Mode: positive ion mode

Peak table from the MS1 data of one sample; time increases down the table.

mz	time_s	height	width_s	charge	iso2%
128.950	448	9.5e1	204	-	-
111.982	448	3.7e1	5	-	-
182.980	452	3.5e1	7	-	-
130.965	457	1.2e2	288	-	-
154.986	457	6.0e1	25	-	-
111.982	458	4.1e1	17	-	-
154.989	460	4.3e1	3	-	-
143.038	461	3.3e1	29	-	-
159.962	465	3.8e1	11	-	-
169.975	471	3.3e1	36	-	-
171.989	472	3.1e1	15	-	-
154.987	473	5.3e1	17	-	-
154.989	485	5.3e1	14	-	-
102.010	486	4.4e1	12	-	-
171.989	489	3.3e1	8	-	-
228.191	491	7.3e1	7	-	-
228.189	493	6.1e1	10	-	-
139.984	493	3.1e1	13	-	-
102.012	496	5.1e1	20	-	-
130.006	498	8.5e1	282	-	-
156.965	501	3.2e1	17	-	-
186.953	501	1.1e2	93	-	-
141.957	503	7.7e1	53	-	-
228.187	505	4.5e1	7	-	-
154.985	506	4.9e1	16	-	-
182.972	508	3.8e1	5	-	-
141.959	511	7.5e1	10	-	-
156.969	513	3.2e1	5	-	-
111.981	515	4.9e1	16	-	-
159.963	521	3.8e1	50	-	-
111.983	524	3.6e1	5	-	-
141.958	524	7.4e1	92	-	-
182.971	524	3.6e1	5	-	-
112.014	526	6.6e1	109	-	-
111.980	526	3.5e1	3	-	-
169.974	526	4.2e1	12	-	-
154.988	527	4.2e1	8	-	-
111.982	528	3.9e1	13	-	-
154.983	533	5.4e1	8	-	-
486.076	535	9.5e1	9	1	-
